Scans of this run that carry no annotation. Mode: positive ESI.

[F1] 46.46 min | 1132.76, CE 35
665.40 | 2 / 892.29 | 1 / 1043.41 | 3 / 1083.56 | 2 / 1101.46 | 100 / 1102.64 | 5

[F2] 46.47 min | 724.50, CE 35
317.22 | 2 / 335.23 | 1 / 595.46 | 100 / 596.51 | 3 / 597.53 | 1 / 706.79 | 2 / 707.48 | 20

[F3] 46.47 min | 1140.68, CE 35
1010.63 | 5 / 1011.67 | 2 / 1053.72 | 4 / 1054.65 | 3 / 1081.69 | 100 / 1082.64 | 59 / 1083.64 | 20 / 1084.58 | 7 / 1111.82 | 2 / 1112.72 | 2 / 1121.69 | 41 / 1122.63 | 25 / 1123.64 | 8 / 1124.63 | 3

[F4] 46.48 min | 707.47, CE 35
315.25 | 1 / 317.26 | 3 / 335.32 | 2 / 521.50 | 2 / 576.67 | 1 / 577.57 | 2 / 595.54 | 100 / 596.56 | 19 / 613.54 | 1

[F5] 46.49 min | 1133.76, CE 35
665.26 | 2 / 666.34 | 1 / 893.25 | 1 / 1043.48 | 3 / 1044.53 | 1 / 1083.78 | 1 / 1084.67 | 1 / 1101.45 | 100 / 1102.49 | 43

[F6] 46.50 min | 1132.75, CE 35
665.50 | 3 / 892.40 | 1 / 1043.42 | 4 / 1083.71 | 2 / 1101.49 | 100 / 1102.50 | 3

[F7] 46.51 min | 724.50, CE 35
317.38 | 2 / 335.28 | 1 / 595.44 | 100 / 596.48 | 7 / 597.77 | 1 / 706.85 | 2 / 707.51 | 22

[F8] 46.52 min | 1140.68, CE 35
879.60 | 1 / 914.54 | 2 / 1010.62 | 5 / 1011.63 | 3 / 1053.60 | 3 / 1081.64 | 100 / 1082.69 | 53 / 1083.64 | 23 / 1084.78 | 7 / 1111.77 | 2 / 1121.63 | 41 / 1122.66 | 20 / 1123.72 | 8 / 1124.60 | 2

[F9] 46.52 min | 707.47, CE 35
241.25 | 1 / 317.33 | 2 / 335.42 | 2 / 487.48 | 1 / 521.57 | 2 / 559.62 | 1 / 577.66 | 2 / 595.53 | 100 / 596.58 | 18

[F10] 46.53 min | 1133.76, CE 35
665.33 | 2 / 1043.52 | 2 / 1044.52 | 2 / 1101.52 | 100 / 1102.50 | 46

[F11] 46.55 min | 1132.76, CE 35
665.45 | 2 / 892.40 | 1 / 1043.44 | 4 / 1083.61 | 1 / 1101.45 | 100 / 1102.57 | 5

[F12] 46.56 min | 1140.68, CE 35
879.48 | 2 / 914.53 | 3 / 1010.51 | 5 / 1011.66 | 4 / 1053.61 | 3 / 1081.63 | 100 / 1082.64 | 63 / 1083.66 | 23 / 1084.73 | 6 / 1111.70 | 3 / 1121.64 | 42 / 1122.67 | 26 / 1123.76 | 9 / 1124.72 | 3

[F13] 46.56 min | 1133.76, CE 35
665.35 | 1 / 1043.43 | 4 / 1044.53 | 1 / 1083.81 | 1 / 1084.65 | 1 / 1101.46 | 100 / 1102.48 | 45 / 1103.43 | 1

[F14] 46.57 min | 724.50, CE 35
317.35 | 2 / 335.40 | 1 / 595.48 | 100 / 596.57 | 4 / 597.57 | 1 / 673.77 | 1 / 707.32 | 26

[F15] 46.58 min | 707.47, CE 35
315.39 | 1 / 317.37 | 4 / 335.38 | 1 / 521.45 | 1 / 540.56 | 1 / 559.54 | 2 / 577.71 | 1 / 578.59 | 1 / 595.50 | 100 / 596.44 | 22 / 597.06 | 1 / 613.56 | 1

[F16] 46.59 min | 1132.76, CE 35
665.56 | 3 / 892.57 | 2 / 1043.50 | 5 / 1083.55 | 2 / 1101.44 | 100 / 1102.60 | 4

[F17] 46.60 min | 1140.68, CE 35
879.52 | 2 / 1010.54 | 5 / 1011.56 | 3 / 1053.65 | 4 / 1054.60 | 2 / 1081.62 | 100 / 1082.66 | 55 / 1083.64 | 24 / 1084.71 | 6 / 1111.59 | 3 / 1121.72 | 41 / 1122.71 | 24 / 1123.68 | 8 / 1124.64 | 4

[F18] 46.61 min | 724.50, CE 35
317.32 | 2 / 335.35 | 1 / 595.43 | 100 / 596.59 | 3 / 597.65 | 1 / 706.82 | 2 / 707.49 | 17

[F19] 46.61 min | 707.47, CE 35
317.17 | 4 / 335.35 | 1 / 497.36 | 2 / 559.54 | 1 / 577.45 | 2 / 595.47 | 100 / 596.57 | 23 / 613.63 | 2 / 689.54 | 1

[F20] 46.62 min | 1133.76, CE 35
665.46 | 2 / 1043.46 | 3 / 1044.44 | 1 / 1083.59 | 2 / 1084.52 | 1 / 1101.44 | 100 / 1102.48 | 52

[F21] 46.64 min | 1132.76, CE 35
665.26 | 3 / 892.54 | 2 / 1043.45 | 4 / 1101.46 | 100 / 1102.52 | 3

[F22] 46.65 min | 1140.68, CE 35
914.59 | 2 / 1010.65 | 4 / 1053.60 | 4 / 1054.64 | 3 / 1080.93 | 5 / 1081.63 | 100 / 1082.61 | 65 / 1083.66 | 24 / 1084.59 | 7 / 1111.63 | 3 / 1121.65 | 38 / 1122.63 | 20 / 1123.65 | 9 / 1124.75 | 3

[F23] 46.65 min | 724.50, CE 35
317.44 | 3 / 595.49 | 100 / 596.58 | 4 / 707.32 | 22 / 708.57 | 1

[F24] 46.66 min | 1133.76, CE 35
665.41 | 2 / 666.36 | 1 / 892.42 | 2 / 1043.42 | 3 / 1044.50 | 1 / 1084.63 | 1 / 1101.44 | 100 / 1102.50 | 50

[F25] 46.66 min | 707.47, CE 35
317.19 | 2 / 335.32 | 1 / 337.47 | 1 / 521.61 | 2 / 539.60 | 1 / 559.54 | 2 / 560.72 | 1 / 577.47 | 3 / 578.52 | 1 / 595.47 | 100 / 596.55 | 19 / 613.55 | 2 / 689.36 | 2

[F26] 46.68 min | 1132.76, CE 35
665.24 | 3 / 892.53 | 2 / 1043.50 | 6 / 1101.50 | 100 / 1102.61 | 4

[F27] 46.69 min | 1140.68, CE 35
914.62 | 2 / 1010.56 | 5 / 1011.61 | 3 / 1053.55 | 3 / 1054.72 | 1 / 1081.63 | 100 / 1082.70 | 58 / 1083.66 | 21 / 1084.68 | 6 / 1111.67 | 3 / 1121.61 | 41 / 1122.67 | 22 / 1123.65 | 11 / 1124.73 | 3

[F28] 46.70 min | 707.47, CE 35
317.49 | 4 / 521.58 | 1 / 539.54 | 1 / 577.69 | 2 / 595.54 | 100 / 596.60 | 23 / 689.65 | 2

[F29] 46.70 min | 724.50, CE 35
317.23 | 2 / 429.51 | 1 / 595.48 | 100 / 596.49 | 4 / 689.55 | 1 / 707.35 | 21

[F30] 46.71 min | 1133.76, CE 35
665.42 | 2 / 666.31 | 1 / 892.58 | 1 / 1043.50 | 3 / 1044.34 | 1 / 1083.40 | 1 / 1084.52 | 1 / 1101.53 | 100 / 1102.49 | 47 / 1103.63 | 1

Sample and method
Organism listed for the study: Solanum melongena
Acquired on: LTQ-FT (Thermo Fisher Scientific)
Sample: tissue: flesh of fruit; organism: Solanum melongena; cultivar: Senryounigou
Project: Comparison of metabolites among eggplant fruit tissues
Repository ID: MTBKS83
